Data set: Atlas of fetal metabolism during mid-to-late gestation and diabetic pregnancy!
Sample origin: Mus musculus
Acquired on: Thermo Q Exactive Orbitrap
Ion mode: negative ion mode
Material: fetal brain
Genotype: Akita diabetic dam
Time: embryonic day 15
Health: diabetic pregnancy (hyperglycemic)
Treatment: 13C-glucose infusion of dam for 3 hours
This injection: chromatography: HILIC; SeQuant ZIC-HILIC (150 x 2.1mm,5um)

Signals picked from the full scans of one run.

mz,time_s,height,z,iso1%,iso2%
411.0867,698,1.8e4,-,-,-
297.1508,698,1.3e4,-,-,-
543.9464,701,1.2e5,1,28,17
271.4709,701,6.1e4,2,24,-
286.0111,701,2.8e4,-,-,-
311.0171,701,2.1e4,-,-,-
184.0592,701,1.9e4,-,-,-
279.0707,701,1.8e4,-,-,-
159.1118,705,5.5e4,-,-,-
235.9516,705,4.4e4,-,-,-
565.9279,705,2.2e4,-,-,-
199.1041,705,1.9e4,-,-,-
94.9692,705,1.4e4,-,-,-
559.9252,705,1.2e4,-,-,-
143.9135,711,1.0e5,-,-,-
356.9522,711,5.5e4,-,-,-
196.8930,711,3.2e4,-,-,-
116.9126,711,2.7e4,-,-,-
99.9238,711,2.5e4,-,-,-
176.9401,711,2.4e4,-,-,-
180.9502,711,2.0e4,-,-,-
194.9381,711,2.0e4,-,-,-
116.9306,711,1.9e4,-,-,-
176.8934,711,1.7e4,-,-,-
258.8898,711,1.6e4,-,-,-
368.8682,711,1.4e4,-,-,-
196.9013,715,9.0e4,-,-,-
350.8579,715,3.9e4,-,-,-
274.8787,715,2.5e4,-,-,-
294.9017,715,2.1e4,-,-,-
273.8891,715,1.7e4,-,-,-
307.9929,715,1.5e4,-,-,-
184.9360,715,1.5e4,-,-,-
144.9138,715,1.2e4,-,-,-
192.9094,718,1.2e5,-,-,-
204.0129,718,7.2e4,-,-,-
224.9137,718,6.2e4,-,-,-
328.9225,718,3.9e4,-,-,-
132.0282,718,3.7e4,-,-,-
138.9084,718,2.5e4,-,-,-
134.9710,718,2.3e4,-,-,-
216.8517,718,2.1e4,-,-,-
156.9190,718,2.0e4,-,-,-
268.0693,718,1.5e4,-,-,-
174.9157,718,1.5e4,-,-,-
320.8932,718,1.5e4,-,-,-
134.8926,718,1.4e4,-,-,-
205.1172,718,1.3e4,-,-,-
200.9398,718,1.3e4,-,-,-
328.0141,718,1.3e4,-,-,-
310.8754,718,1.2e4,-,-,-
323.1435,722,9.6e4,1,14,-
206.0447,722,8.2e4,-,-,-
140.9761,722,6.9e4,-,-,-
140.9635,722,6.0e4,-,-,-
250.9458,722,5.3e4,-,-,-
222.9131,722,5.2e4,-,-,-
204.9111,722,4.7e4,-,-,-
183.0278,722,4.3e4,-,-,-
180.9560,722,4.0e4,-,-,-
254.9173,722,3.2e4,-,-,-
290.0272,722,3.1e4,-,-,-
312.0091,722,2.8e4,-,-,-
184.9874,722,2.6e4,-,-,-
246.9279,722,2.5e4,-,-,-
272.0168,722,2.0e4,-,-,-
264.9064,722,1.9e4,-,-,-
182.9264,722,1.2e4,-,-,-
114.9321,725,1.2e5,-,-,-
156.9410,725,9.4e4,-,-,-
184.9658,725,9.4e4,-,-,-
118.9249,725,7.2e4,-,-,-
228.9299,725,6.7e4,-,-,-
178.9012,725,3.6e4,-,-,-
258.9190,725,3.1e4,-,-,-
244.9039,725,2.3e4,-,-,-
790.1281,725,2.1e4,-,-,-
345.1252,725,1.8e4,-,-,-
394.5600,725,1.4e4,-,-,-
240.8879,725,1.4e4,-,-,-
215.0453,725,1.3e4,-,-,-
354.8761,725,1.2e4,-,-,-
188.9373,729,1.2e5,-,-,-
683.1245,729,6.9e4,1,30,-
273.8812,729,6.3e4,-,-,-
290.8918,729,4.4e4,-,-,-
298.9113,729,3.2e4,-,-,-
314.8839,729,2.1e4,-,-,-
162.9584,729,1.8e4,-,-,-
194.9501,729,1.8e4,-,-,-
116.9314,729,1.6e4,-,-,-
236.9195,729,1.6e4,-,-,-
270.8865,729,1.5e4,-,-,-
171.9581,729,1.3e4,-,-,-
122.9656,732,1.8e5,-,-,-
94.9911,732,1.0e5,-,-,-
250.0347,732,7.0e4,-,-,-
166.9553,732,5.2e4,-,-,-
206.9478,732,4.6e4,-,-,-
138.9394,732,3.6e4,-,-,-
182.9783,732,2.4e4,-,-,-
194.8745,732,1.9e4,-,-,-
116.9227,732,1.8e4,-,-,-
705.1068,732,1.8e4,-,-,-
341.0581,732,1.6e4,-,-,-
154.9452,736,7.2e4,-,-,-
232.9227,736,5.8e4,-,-,-
173.9555,736,5.2e4,-,-,-
174.9526,736,3.6e4,-,-,-
357.0243,736,2.8e4,-,-,-
343.0608,736,2.1e4,-,-,-
226.1066,736,1.3e4,-,-,-
210.0025,736,1.2e4,-,-,-
319.0610,739,2.6e5,-,-,-
265.0553,739,1.4e5,-,-,-
313.1834,739,1.4e5,-,-,-
203.0865,739,6.9e4,-,-,-
291.0531,739,5.6e4,-,-,-
251.0605,739,5.5e4,-,-,-
287.0370,739,4.5e4,-,-,-
285.0359,739,4.5e4,-,-,-
296.0060,739,4.2e4,-,-,-
238.1065,739,3.1e4,-,-,-
334.1395,739,3.0e4,-,-,-
243.0793,739,2.8e4,-,-,-
276.9300,739,2.6e4,-,-,-
293.1739,739,2.4e4,-,-,-
170.0994,739,2.3e4,-,-,-
233.1010,739,2.1e4,-,-,-
381.2003,739,2.1e4,-,-,-
351.0072,739,1.9e4,-,-,-
156.0646,739,1.8e4,-,-,-
170.0802,739,1.5e4,-,-,-
185.0886,742,1.8e5,-,-,-
170.9948,742,1.4e5,-,-,-
115.9187,742,8.9e4,-,-,-
209.0072,742,8.0e4,-,-,-
229.0785,742,7.8e4,-,-,-
245.0215,742,6.9e4,-,-,-
219.0644,742,6.3e4,-,-,-
406.8993,742,4.6e4,-,-,-
269.0713,742,4.0e4,-,-,-
483.9821,742,3.7e4,-,-,-
223.0860,742,3.7e4,-,-,-
532.1112,742,3.2e4,-,-,-
331.1817,742,2.9e4,-,-,-
457.0170,742,1.9e4,-,-,-
351.1807,742,1.9e4,-,-,-
188.0910,742,1.5e4,-,-,-
301.0634,742,1.3e4,-,-,-
112.9973,742,1.2e4,-,-,-
245.0525,742,1.2e4,-,-,-
440.0179,746,1.6e5,1,13,-
462.0007,746,7.4e4,-,-,-
553.1288,746,6.6e4,-,-,-
510.1296,746,4.9e4,-,-,-
526.0918,746,3.9e4,-,-,-
510.1142,746,3.2e4,-,-,-
461.9858,746,2.9e4,-,-,-
575.1097,746,2.8e4,-,-,-
316.8879,746,2.2e4,-,-,-
86.0226,746,2.0e4,-,-,-
345.0576,746,1.5e4,-,-,-
477.9627,746,1.3e4,-,-,-
172.0959,746,1.2e4,-,-,-
320.1259,749,2.3e5,1,12,-
358.0158,749,1.1e5,-,-,-
490.1215,749,7.5e4,-,-,-
701.0592,749,6.7e4,1,32,-
488.1332,749,5.8e4,1,27,-
182.9687,749,5.0e4,-,-,-
302.1100,749,4.9e4,-,-,-
319.9101,749,4.1e4,-,-,-
504.1109,749,3.8e4,-,-,-
501.0133,749,3.0e4,-,-,-
441.9666,749,2.7e4,-,-,-
512.1032,749,2.1e4,-,-,-
441.9941,749,2.0e4,-,-,-
152.0696,749,1.8e4,-,-,-
132.9652,749,1.7e4,-,-,-
629.1217,749,1.5e4,-,-,-
131.0693,749,1.5e4,-,-,-
463.9752,749,1.5e4,-,-,-
99.0065,749,1.4e4,-,-,-
236.1717,749,1.2e4,-,-,-
213.1840,749,1.2e4,-,-,-
424.0329,752,2.5e5,1,15,-
418.0365,752,2.5e5,1,14,-
146.0437,752,2.5e5,-,-,-
685.0919,752,2.2e5,1,25,7
137.5305,752,1.6e5,-,-,-
172.0594,752,1.6e5,-,-,-
531.1460,752,1.3e5,1,20,-
80.0151,752,1.2e5,-,-,-
984.1762,752,1.2e5,1,43,-
679.0778,752,1.1e5,1,24,-
284.0390,752,1.0e5,-,-,-
196.0593,752,9.6e4,-,-,-
182.9348,752,9.3e4,-,-,-
173.0070,752,8.2e4,-,-,-
182.9540,752,7.6e4,-,-,-
71.2375,752,7.5e4,-,-,-
150.5200,752,5.7e4,-,-,-
665.0864,752,4.7e4,-,-,-
398.0361,752,4.7e4,-,-,-
761.0863,752,4.6e4,-,-,-
852.2125,752,4.2e4,1,30,-
73.6800,752,3.9e4,-,-,-
874.1959,752,3.8e4,-,-,-
417.9900,752,3.5e4,-,-,-
362.0161,752,3.2e4,-,-,-
535.9916,752,2.7e4,-,-,-
213.0622,752,2.6e4,-,-,-
687.0678,752,2.5e4,-,-,-
129.5148,752,2.3e4,-,-,-
128.0696,752,2.3e4,-,-,-
71.2366,752,2.1e4,-,-,-
73.6788,752,1.5e4,-,-,-
155.0693,752,1.4e4,-,-,-
198.0389,752,1.3e4,-,-,-
320.1166,755,2.0e5,1,13,-
502.0093,755,1.1e5,1,22,-
342.0298,755,8.2e4,1,23,-
182.9704,755,7.7e4,-,-,-
380.0262,755,7.5e4,-,-,-
423.0361,755,7.0e4,-,-,-
358.0063,755,6.5e4,-,-,-
302.1019,755,4.9e4,-,-,-
362.0281,755,4.1e4,-,-,-
302.0351,755,3.9e4,-,-,-
129.0270,755,3.3e4,-,-,-
723.0409,755,3.2e4,-,-,-
107.5202,755,2.8e4,-,-,-
184.9325,755,2.8e4,-,-,-
346.0561,755,2.7e4,-,-,-
75.5125,755,2.3e4,-,-,-
126.0540,755,1.8e4,-,-,-
160.0234,755,1.7e4,-,-,-
200.0012,755,1.6e4,-,-,-
441.9807,755,1.4e4,-,-,-
138.0323,755,1.3e4,-,-,-
709.0488,755,1.2e4,-,-,-
185.1162,755,1.2e4,-,-,-
707.0732,759,6.4e4,1,30,-
440.0049,759,6.1e4,-,-,-
379.9983,759,4.5e4,-,-,-
306.1645,759,4.4e4,-,-,-
319.9901,759,4.2e4,-,-,-
364.0113,759,3.7e4,-,-,-
783.0648,759,2.6e4,-,-,-
896.1752,759,2.3e4,-,-,-
557.9734,759,2.0e4,-,-,-
201.0859,759,1.3e4,-,-,-
158.0802,759,1.2e4,-,-,-
554.1310,759,1.2e4,-,-,-
745.0229,759,1.2e4,-,-,-
244.1644,762,2.8e4,-,-,-
729.0538,762,2.5e4,-,-,-
446.0147,762,2.5e4,-,-,-
379.9871,762,2.5e4,-,-,-
365.0120,762,1.9e4,-,-,-
407.9875,762,1.2e4,-,-,-
243.0794,762,1.2e4,-,-,-
386.0053,765,5.9e4,-,-,-
401.9800,765,1.5e4,-,-,-
116.9129,765,1.2e4,-,-,-
195.9038,769,1.9e5,1,8,-
272.8813,769,1.7e5,-,-,-
516.1527,769,6.0e4,-,-,-
196.9010,769,5.0e4,-,-,-
198.9523,769,4.5e4,-,-,-
273.8812,769,3.8e4,-,-,-
350.8578,769,1.8e4,-,-,-
274.8788,769,1.5e4,-,-,-
240.8688,769,1.4e4,-,-,-
235.9516,772,6.7e4,-,-,-
494.1703,772,5.2e4,-,-,-
538.1349,772,3.0e4,-,-,-
411.0869,772,2.4e4,-,-,-
290.8919,772,2.2e4,-,-,-
112.9354,772,2.2e4,-,-,-
336.8959,772,1.9e4,-,-,-
123.9444,772,1.9e4,-,-,-
313.9289,772,1.5e4,-,-,-
116.9404,772,1.2e4,-,-,-
319.0611,775,7.9e4,-,-,-
341.1891,775,4.5e4,-,-,-
138.9855,775,1.4e4,-,-,-
363.1714,775,1.3e4,-,-,-
182.9329,778,5.3e4,-,-,-
173.0944,778,3.0e4,-,-,-
170.0994,778,2.2e4,-,-,-
361.1479,778,1.4e4,-,-,-
347.0670,778,1.2e4,-,-,-
369.1952,782,2.6e5,1,12,-
347.2134,782,1.6e5,1,13,-
235.0769,782,1.5e5,1,9,-
293.0612,782,1.0e5,-,-,-
271.0795,782,8.6e4,-,-,-
384.1895,782,8.0e4,1,19,-
391.1770,782,7.6e4,1,15,-
182.9553,782,7.5e4,-,-,-
257.0849,782,6.5e4,-,-,-
174.0998,782,6.3e4,-,-,-
213.0824,782,5.6e4,-,-,-
154.0600,782,5.4e4,-,-,-
362.1453,782,4.8e4,-,-,-
521.3236,782,4.4e4,-,-,-
253.0747,782,4.4e4,-,-,-
211.0582,782,4.1e4,-,-,-
156.0758,782,3.4e4,-,-,-
343.0608,782,3.0e4,-,-,-
445.1897,782,2.5e4,-,-,-
467.1718,782,2.5e4,-,-,-
251.0923,782,2.5e4,-,-,-
543.3060,782,2.3e4,-,-,-
319.0465,782,2.2e4,-,-,-
184.9521,782,2.1e4,-,-,-
295.0403,782,1.9e4,-,-,-
565.2883,782,1.8e4,-,-,-
407.0459,782,1.8e4,-,-,-
489.1541,782,1.7e4,-,-,-
251.0509,782,1.6e4,-,-,-
391.1645,782,1.6e4,-,-,-
233.9223,782,1.6e4,-,-,-
558.2993,782,1.5e4,-,-,-
258.0803,782,1.3e4,-,-,-
385.1703,782,1.3e4,-,-,-
407.1405,782,1.3e4,-,-,-
329.0691,782,1.2e4,-,-,-
385.1583,782,1.1e4,-,-,-
173.9555,785,9.1e4,1,13,-
279.0667,785,9.0e4,-,-,-
301.0484,785,8.8e4,-,-,-
178.0577,785,7.0e4,-,-,-
229.0599,785,6.0e4,-,-,-
475.1592,785,2.5e4,-,-,-
335.0239,785,2.1e4,-,-,-
341.0405,785,1.8e4,-,-,-
317.0220,785,1.8e4,-,-,-
173.1166,785,1.2e4,-,-,-
154.9453,788,1.1e5,-,-,-
232.9227,788,9.5e4,-,-,-
315.0428,788,4.3e4,-,-,-
295.0313,788,3.8e4,-,-,-
337.0248,788,1.9e4,-,-,-
485.0224,788,1.6e4,-,-,-
373.0629,788,1.1e4,-,-,-
174.9527,792,5.9e4,-,-,-
173.0797,792,3.0e4,-,-,-
385.0302,792,1.3e4,-,-,-
182.9803,795,2.5e4,-,-,-
317.8717,795,2.0e4,-,-,-
94.9911,805,1.8e5,-,-,-
220.9342,805,2.9e4,-,-,-
180.9501,805,1.3e4,-,-,-
449.1016,809,1.9e5,1,18,7
224.0469,809,3.9e4,-,-,-
471.0835,809,3.8e4,-,-,-
182.9290,809,3.8e4,-,-,-
152.9249,809,1.8e4,-,-,-
493.0661,809,1.3e4,-,-,-
158.9420,812,5.8e4,-,-,-
320.8935,812,1.6e4,-,-,-
209.0998,815,7.7e4,-,-,-
249.0926,815,2.4e4,-,-,-
315.0638,815,1.6e4,-,-,-
293.0823,815,1.4e4,-,-,-
307.0767,815,1.2e4,-,-,-
118.9496,819,4.6e4,-,-,-
136.9601,819,2.6e4,-,-,-
194.9381,819,2.3e4,-,-,-
286.0112,819,2.0e4,-,-,-
258.8897,819,1.4e4,-,-,-
236.9195,819,1.2e4,-,-,-
156.9530,819,1.2e4,-,-,-
298.9114,822,3.1e4,-,-,-
192.9175,822,2.1e4,-,-,-
136.9476,822,2.0e4,-,-,-
196.9267,822,1.6e4,-,-,-
310.8999,822,1.4e4,-,-,-
94.9688,826,1.6e4,-,-,-
170.9948,829,1.1e5,-,-,-
380.8296,829,1.5e4,-,-,-
260.8718,833,2.0e5,-,-,-
118.9403,833,9.0e4,-,-,-
282.8536,833,6.9e4,-,-,-
358.8353,833,2.8e4,-,-,-
358.8479,833,2.3e4,-,-,-
322.8458,833,2.2e4,-,-,-
378.8405,833,2.2e4,-,-,-
139.0050,833,2.2e4,-,-,-
471.9583,833,1.9e4,-,-,-
300.8515,833,1.7e4,-,-,-
276.8456,833,1.6e4,-,-,-
388.8172,833,1.4e4,-,-,-
197.9558,833,1.3e4,-,-,-
109.0388,833,1.3e4,-,-,-
237.8693,833,1.2e4,-,-,-
174.9449,836,3.8e4,-,-,-
